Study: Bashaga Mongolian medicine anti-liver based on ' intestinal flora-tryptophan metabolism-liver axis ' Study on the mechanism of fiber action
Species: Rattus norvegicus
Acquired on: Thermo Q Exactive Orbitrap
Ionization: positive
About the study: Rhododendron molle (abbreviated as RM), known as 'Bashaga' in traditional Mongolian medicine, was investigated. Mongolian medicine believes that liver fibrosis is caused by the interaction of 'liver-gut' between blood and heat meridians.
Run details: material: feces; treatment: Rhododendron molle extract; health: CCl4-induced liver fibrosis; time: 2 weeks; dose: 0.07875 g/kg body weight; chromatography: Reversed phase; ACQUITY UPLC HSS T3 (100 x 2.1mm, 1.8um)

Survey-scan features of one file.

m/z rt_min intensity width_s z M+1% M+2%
175.1481 7.22 9.8e6 10 1 14 -
247.1691 7.22 9.6e6 10 1 23 -
203.1794 7.22 9.5e6 8 1 14 -
275.2005 7.22 9.3e6 10 1 26 -
431.2559 7.22 8.8e6 8 - - -
135.1169 7.22 8.4e6 10 - - -
161.1324 7.22 8.1e6 10 1 18 -
201.1637 7.22 7.8e6 10 1 14 -
147.1168 7.22 7.6e6 10 - - -
261.1847 7.22 7.5e6 10 1 12 -
604.3234 7.22 7.4e6 8 1 28 -
133.1013 7.22 6.5e6 10 - - -
207.1379 7.22 5.7e6 8 - - -
531.2723 7.22 5.7e6 12 1 26 39
121.1014 7.22 5.7e6 10 - - -
263.2004 7.22 5.2e6 10 1 27 -
119.0858 7.22 5.1e6 10 - - -
301.2158 7.22 5.1e6 10 - - -
145.1012 7.22 5.1e6 8 - - -
118.0653 7.22 4.9e6 10 - - -
839.5104 7.22 4.8e6 10 1 59 52
235.1691 7.22 4.7e6 10 - - -
181.1222 7.22 4.5e6 10 - - -
149.1325 7.22 4.4e6 10 - - -
249.1848 7.22 4.3e6 8 - - -
490.2460 7.22 4.2e6 12 1 37 29
146.0600 7.22 3.6e6 8 - - -
358.2587 7.22 3.5e6 10 - - -
187.1481 7.22 3.5e6 12 - - -
426.3569 7.22 3.3e6 12 - - -
159.1168 7.22 3.3e6 10 - - -
177.1274 7.22 3.1e6 8 - - -
473.3237 7.22 3.0e6 8 1 35 -
163.1481 7.22 3.0e6 10 - - -
167.1067 7.22 2.9e6 10 - - -
481.3289 7.22 2.9e6 14 1 21 -
193.1223 7.22 2.9e6 10 - - -
297.2573 7.22 2.8e6 10 - - -
131.0856 7.22 2.7e6 10 - - -
107.0857 7.22 2.6e6 10 - - -
